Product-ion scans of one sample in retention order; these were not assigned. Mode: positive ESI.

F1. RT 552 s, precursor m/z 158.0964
55.935|6.2
58.066|1.7
72.045|1.6
76.934|1.9
78.998|11.2
95.086|1.6
97.008|45.2
106.992|31.5
117.960|2.0
120.024|7.5
125.003|73.5
130.008|7.9
141.018|5.3
148.018|12.6
158.096|100.0

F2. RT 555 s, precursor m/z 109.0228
67.055|100.0
68.050|69.6
72.938|68.4
90.948|41.7

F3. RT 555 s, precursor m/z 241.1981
57.071|4.9
64.896|2.9
66.975|2.4
75.027|42.8
81.070|5.1
93.037|100.0
95.086|4.2
115.058|3.7
116.053|25.6
189.856|3.0
200.201|4.7
241.197|27.5

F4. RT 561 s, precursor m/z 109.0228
67.055|100.0
68.050|34.6
72.938|43.2
74.899|29.3
101.101|29.7

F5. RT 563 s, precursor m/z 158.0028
55.935|5.8
57.042|2.5
78.998|16.2
96.884|2.5
97.008|75.3
106.992|43.1
112.075|2.1
120.024|7.6
125.003|100.0
130.008|16.9
138.936|2.0
141.018|5.1
143.940|2.6
148.018|20.5
158.003|3.0

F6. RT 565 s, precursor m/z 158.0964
53.039|1.3
55.935|4.6
57.071|1.3
76.934|1.7
77.112|1.2
78.998|10.6
95.086|1.6
97.008|40.2
102.917|1.4
106.992|28.1
117.960|1.7
120.024|5.1
125.003|57.1
130.008|4.7
141.018|3.9
148.018|9.6
158.096|100.0

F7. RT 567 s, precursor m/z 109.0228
67.055|100.0
68.050|57.8
72.938|45.0
87.005|43.9

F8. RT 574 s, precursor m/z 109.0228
67.055|100.0
68.050|59.1
71.941|44.4
72.938|58.3
87.005|37.8

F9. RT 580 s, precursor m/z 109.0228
67.055|100.0
68.050|61.0
72.938|69.6
81.070|47.8
87.005|43.5

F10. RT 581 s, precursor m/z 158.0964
55.935|2.7
60.987|1.4
70.066|1.7
72.045|1.4
78.998|7.5
97.008|35.0
102.013|1.8
106.992|22.3
117.960|2.1
120.024|4.5
125.003|54.3
130.008|8.7
130.016|1.3
141.018|4.4
148.018|10.6
158.096|100.0

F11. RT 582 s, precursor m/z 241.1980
57.071|2.8
62.991|2.4
67.055|2.4
68.985|2.8
69.071|3.3
75.027|33.4
81.071|4.0
93.037|100.0
95.086|2.4
115.057|3.0
116.053|20.0
142.163|2.5
146.142|2.4
147.117|2.8
200.201|4.6
228.163|2.7
241.198|23.1

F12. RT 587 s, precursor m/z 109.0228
67.055|100.0
68.050|75.4
72.938|95.6
81.070|47.4
87.004|83.8
90.948|57.7

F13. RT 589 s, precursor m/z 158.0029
55.935|3.1
78.998|15.2
86.097|2.4
97.008|64.3
102.092|2.5
106.992|43.5
112.076|3.2
120.024|8.8
125.003|100.0
130.008|13.3
141.018|6.2
148.019|17.7
156.162|2.1
158.003|4.1

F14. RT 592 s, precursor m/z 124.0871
91.022|4.9
96.045|12.2
112.040|15.6
124.087|100.0

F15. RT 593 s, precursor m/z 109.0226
67.055|100.0
68.050|82.5
76.072|49.9
78.990|51.3
81.071|78.0
87.005|94.2

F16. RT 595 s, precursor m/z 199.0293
55.935|15.0
72.045|3.8
74.097|39.5
78.998|10.7
88.969|2.7
97.008|33.3
100.076|7.9
106.992|53.1
120.024|4.7
125.003|100.0
128.951|10.6
130.008|11.1
146.961|6.8
148.019|12.4
158.003|55.8
158.961|4.2
176.013|27.0
199.029|3.5

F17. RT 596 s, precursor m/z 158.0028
54.028|3.0
55.935|4.5
78.998|14.0
97.008|79.1
106.992|52.3
112.077|2.9
117.960|2.8
118.880|2.8
120.023|10.2
125.003|100.0
130.008|16.5
130.066|2.8
141.018|8.4
148.018|16.4
158.002|3.3

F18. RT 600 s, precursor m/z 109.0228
67.055|77.5
68.050|75.8
72.938|100.0
87.005|79.8
90.948|57.1

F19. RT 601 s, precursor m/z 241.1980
57.071|3.6
62.990|3.9
67.055|3.5
75.027|48.2
93.037|100.0
115.058|7.1
116.053|26.0
200.202|6.0
241.198|30.2

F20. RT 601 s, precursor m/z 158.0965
55.935|3.3
78.998|8.1
97.008|32.9
106.992|21.1
112.076|1.8
117.960|2.8
120.024|6.6
125.003|52.4
130.008|9.0
141.018|5.8
148.018|10.2
158.096|100.0

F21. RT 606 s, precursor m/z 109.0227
67.055|98.8
68.050|100.0
72.938|77.4
81.071|57.9
87.005|68.5
93.018|39.5

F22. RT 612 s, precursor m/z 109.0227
67.055|85.3
68.050|66.1
71.930|45.5
72.938|100.0
78.067|40.2
87.005|74.2

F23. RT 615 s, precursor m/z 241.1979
55.055|2.5
57.071|2.7
69.071|2.4
75.027|37.9
93.037|100.0
115.058|5.2
116.053|23.5
181.852|2.2
200.201|4.1
213.168|2.7
241.198|23.2

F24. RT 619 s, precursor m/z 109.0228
61.081|36.0
67.055|66.1
68.050|100.0
72.938|81.0
86.007|56.9
87.005|45.7
88.947|44.0
90.948|58.7
97.107|46.8

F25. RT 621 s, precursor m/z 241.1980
55.033|2.4
67.055|3.5
71.086|2.4
75.027|40.0
93.037|100.0
115.057|4.1
116.053|27.4
182.048|2.1
200.201|6.3
241.198|27.2

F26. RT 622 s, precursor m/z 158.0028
55.935|5.7
61.887|2.4
78.998|12.3
97.008|72.3
106.992|44.1
112.076|4.9
120.024|10.1
125.003|100.0
130.008|13.3
141.019|5.9
148.018|16.2

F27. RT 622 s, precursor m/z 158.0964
55.935|3.2
57.071|2.0
58.066|2.8
63.024|1.3
71.098|1.2
78.998|6.9
97.008|32.6
106.992|20.0
112.076|1.6
112.113|1.5
113.024|1.7
120.024|5.2
125.003|49.2
130.008|5.8
141.018|5.8
148.018|10.5
158.096|100.0

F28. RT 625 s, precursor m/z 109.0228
67.055|82.9
68.050|100.0
70.942|33.9
71.941|38.6
72.938|85.2
81.071|54.0
87.005|70.6
90.948|70.0

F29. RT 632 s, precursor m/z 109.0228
67.055|87.5
68.050|73.6
70.942|40.1
72.938|100.0
105.021|33.1

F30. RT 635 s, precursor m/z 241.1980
57.071|4.4
62.990|3.0
67.055|3.3
69.071|3.0
71.086|2.6
75.027|41.1
77.042|3.6
81.071|3.8
88.076|3.2
93.037|100.0
115.057|4.2
116.053|22.4
200.201|24.4
241.198|24.7

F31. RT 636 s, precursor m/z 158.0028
55.935|6.0
58.066|4.0
61.891|3.0
75.088|3.2
76.934|4.0
76.958|3.8
78.998|14.1
97.008|69.4
106.992|45.5
120.024|11.1
125.003|100.0
130.008|11.2
141.018|12.1
148.018|20.7
158.003|4.3

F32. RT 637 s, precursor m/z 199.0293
55.055|4.0
55.935|15.4
74.097|43.1
78.998|8.8
88.969|4.4
97.008|35.6
100.076|7.8
106.992|51.8
120.024|4.0
125.003|100.0
128.951|14.0
130.008|11.9
135.946|4.2
146.961|8.7
148.019|13.9
158.003|48.4
158.961|5.9
176.013|26.7

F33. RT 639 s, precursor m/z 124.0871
53.993|5.0
96.045|13.8
97.076|5.7
112.040|21.5
124.087|100.0

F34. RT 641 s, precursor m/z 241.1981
57.071|4.1
62.990|3.9
67.055|3.3
75.027|40.6
86.032|2.6
93.037|100.0
95.086|2.6
115.058|4.6
116.053|22.7
131.974|2.2
200.201|16.7
241.198|34.9

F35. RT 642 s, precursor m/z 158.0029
55.935|4.7
58.066|4.7
78.998|14.6
97.008|68.7
102.091|3.5
106.992|40.5
112.076|5.5
117.960|3.6
120.024|8.7
125.003|100.0
130.008|14.5
141.019|8.0
145.968|3.3
146.028|3.6
148.019|17.8
152.852|3.1

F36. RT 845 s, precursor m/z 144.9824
62.930|66.3
103.956|17.4
121.967|100.0
144.982|21.3

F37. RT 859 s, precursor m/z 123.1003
64.085|0.6
82.053|1.1
83.061|2.2
106.034|0.6
123.100|100.0

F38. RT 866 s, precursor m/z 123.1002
82.053|6.9
83.061|2.8
123.100|100.0

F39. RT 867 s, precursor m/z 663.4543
57.071|96.0
91.055|5.5
147.117|3.7
251.047|10.8
327.079|80.0
383.141|35.2
439.204|78.6
495.267|100.0
551.330|4.6
607.393|10.7
663.455|99.2

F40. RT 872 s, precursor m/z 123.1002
54.078|0.5
74.083|0.6
82.053|0.9
82.066|0.9
83.061|1.8
123.100|100.0

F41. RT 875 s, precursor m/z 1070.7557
81.019|36.1
94.027|10.7
108.043|3.2
122.058|3.9
220.168|5.2
221.177|4.2
236.162|8.1
250.179|21.5
266.174|10.0
362.302|10.2
384.913|3.8
408.309|82.1
560.655|3.5
685.435|100.0
726.461|5.0
762.827|3.4
850.502|4.1
1020.630|4.2

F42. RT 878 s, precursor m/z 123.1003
68.994|1.9
83.061|2.8
123.100|100.0

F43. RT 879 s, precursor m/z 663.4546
53.003|2.2
57.071|86.9
91.055|3.5
147.117|6.5
233.036|2.4
251.047|9.4
327.079|72.9
383.141|28.8
439.204|67.9
464.224|1.9
495.267|79.9
551.329|4.3
607.392|11.5
663.454|100.0

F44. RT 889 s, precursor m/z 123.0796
82.053|100.0
82.066|30.1
83.061|68.1
112.994|18.5

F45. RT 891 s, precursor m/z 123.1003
82.053|1.8
82.066|1.3
83.061|1.7
108.076|0.6
123.100|100.0

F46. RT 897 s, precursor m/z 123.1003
80.058|0.6
82.053|1.2
83.061|1.4
95.050|0.6
107.069|0.5
123.100|100.0

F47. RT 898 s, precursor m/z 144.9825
62.930|64.4
103.956|17.0
121.967|100.0
144.982|21.0

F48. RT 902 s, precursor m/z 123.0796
80.058|2.6
82.053|100.0
82.074|2.1
83.061|12.6
123.080|36.5

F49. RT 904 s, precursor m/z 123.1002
80.058|0.7
82.053|19.2
83.061|3.8
123.100|100.0

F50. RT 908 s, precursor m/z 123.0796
70.014|21.1
82.053|100.0
96.907|22.5

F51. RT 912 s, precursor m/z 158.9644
57.070|2.8
72.045|10.2
90.977|100.0
156.966|3.3

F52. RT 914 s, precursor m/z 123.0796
67.904|47.7
82.053|92.3
83.061|100.0

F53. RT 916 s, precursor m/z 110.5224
53.732|46.9
58.810|43.1
70.066|100.0
74.577|47.1

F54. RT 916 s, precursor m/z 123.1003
82.053|4.8
83.061|2.2
108.077|0.5
123.100|100.0

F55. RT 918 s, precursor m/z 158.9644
57.071|2.2
72.045|6.7
90.977|100.0
91.065|2.2
103.089|2.1
129.864|2.0

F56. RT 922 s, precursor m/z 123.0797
82.053|100.0
83.061|7.7
123.080|24.8

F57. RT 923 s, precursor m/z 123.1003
68.098|0.9
68.101|0.6
80.058|0.6
82.053|1.4
82.066|0.9
83.061|1.7
123.100|100.0

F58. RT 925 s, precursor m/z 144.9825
62.930|66.0
103.956|15.2
121.967|100.0
144.982|26.1

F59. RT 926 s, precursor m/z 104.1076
58.066|4.5
60.082|26.9
64.017|10.5
77.003|0.9
104.108|100.0

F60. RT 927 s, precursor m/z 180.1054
51.985|1.1
57.936|3.9
60.082|33.8
78.986|2.0
88.022|1.3
96.996|31.7
98.962|1.4
115.006|1.3
116.972|9.8
120.012|6.4
139.988|6.8
180.105|100.0

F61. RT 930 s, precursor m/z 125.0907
62.839|5.2
82.027|5.9
125.091|100.0

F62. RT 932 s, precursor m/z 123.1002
52.053|0.6
54.013|0.5
57.036|0.6
82.066|1.0
83.061|1.7
123.100|100.0

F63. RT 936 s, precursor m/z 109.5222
71.941|100.0
85.927|69.7
96.071|62.7

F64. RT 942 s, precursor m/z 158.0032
55.935|29.7
72.938|4.4
74.938|2.7
76.934|3.6
78.998|16.7
97.008|71.4
106.993|52.0
112.113|4.4
115.964|3.4
117.960|7.7
120.024|12.0
125.003|100.0
128.951|8.3
130.008|13.2
135.946|4.7
146.962|4.7
148.019|16.5
158.003|3.3

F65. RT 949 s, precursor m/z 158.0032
55.935|44.6
72.938|7.6
76.934|3.2
78.998|14.6
88.969|3.6
90.949|3.8
97.008|61.7
106.993|44.5
107.951|3.4
117.960|5.4
120.024|5.4
125.003|100.0
128.951|10.7
130.008|8.1
135.946|7.0
146.962|7.4
148.019|11.7
153.956|4.6

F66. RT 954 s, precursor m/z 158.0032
55.935|64.2
72.938|9.7
76.934|3.7
78.998|21.4
88.969|4.0
90.949|6.6
97.008|68.0
106.993|43.8
117.960|4.5
120.024|4.9
125.003|100.0
125.961|3.3
128.951|18.6
130.008|5.4
135.946|7.2
146.962|9.0
148.019|10.4
153.956|5.0

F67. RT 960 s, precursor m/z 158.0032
55.935|67.8
72.938|10.4
78.998|15.0
88.969|5.6
90.948|7.0
97.008|64.0
106.993|44.7
107.951|3.5
117.960|5.7
120.024|4.3
125.003|100.0
125.962|4.6
128.951|17.2
130.008|3.7
135.946|11.3
146.962|12.5
148.019|7.7
153.956|7.0

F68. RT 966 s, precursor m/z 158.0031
55.935|80.6
72.938|13.8
76.934|3.5
78.998|16.5
88.969|5.3
90.949|8.0
97.008|60.2
106.993|44.8
107.951|4.1
117.960|5.3
125.003|100.0
125.961|5.1
128.951|22.6
130.008|3.6
135.946|11.5
146.962|15.6
148.019|4.0
153.956|7.3

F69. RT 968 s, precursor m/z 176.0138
55.935|44.8
72.938|9.4
78.998|12.9
88.969|8.1
90.949|6.2
97.008|47.4
106.993|44.4
107.951|4.9
113.964|5.0
125.003|100.0
125.962|5.9
128.951|25.6
135.946|11.9
146.962|18.7
148.019|7.4
153.956|8.1
158.003|25.5
176.014|12.6

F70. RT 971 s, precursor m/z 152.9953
55.055|2.3
70.943|100.0
83.050|4.2
88.953|18.1
107.050|2.5
111.969|80.8
121.896|2.1
129.979|33.6
152.995|3.4

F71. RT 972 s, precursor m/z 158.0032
55.935|82.7
70.943|3.5
72.938|15.4
76.934|3.4
78.998|15.3
88.969|6.2
90.949|9.9
97.008|63.0
106.993|49.4
107.951|5.1
111.969|3.5
117.960|4.2
125.003|100.0
125.961|6.5
128.951|23.5
135.946|11.4
146.962|14.8
153.956|8.3

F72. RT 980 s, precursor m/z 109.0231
53.940|4.6
55.935|15.6
67.055|8.9
70.943|17.6
71.930|3.3
71.941|3.7
72.938|59.8
78.000|6.7
81.034|3.7
81.071|3.4
86.007|40.2
87.005|100.0
88.953|12.1
90.948|27.8
95.012|3.7
96.010|16.6

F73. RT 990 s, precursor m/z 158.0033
54.948|4.0
55.935|70.3
70.943|5.3
72.938|11.6
76.934|3.1
78.998|17.4
88.969|4.7
90.948|6.2
97.008|61.3
106.993|45.4
107.951|4.1
111.969|10.6
125.003|100.0
125.961|5.9
128.951|19.9
135.946|14.3
146.962|13.5
153.957|8.9

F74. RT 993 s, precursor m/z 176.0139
55.935|52.2
70.959|4.9
72.938|10.4
78.998|11.9
88.969|9.6
90.948|7.1
97.008|51.9
106.993|49.8
107.951|5.2
125.003|100.0
125.962|8.0
128.951|34.7
135.946|17.3
146.962|24.3
153.956|9.8
158.003|26.5
158.962|6.5
176.014|14.4

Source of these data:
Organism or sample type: Mus musculus
MS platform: Q Exactive
Preparation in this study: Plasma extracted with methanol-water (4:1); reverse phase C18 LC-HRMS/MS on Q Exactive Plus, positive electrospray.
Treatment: prebiotic
Strain: C57Bl/6j
Material: blood plasma
Extract: methanol-water (4:1)
Health: healthy
Method: C18 positive, Q Exactive Plus
Project: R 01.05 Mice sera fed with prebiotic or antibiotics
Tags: C57Bl/6, Mice, plasma
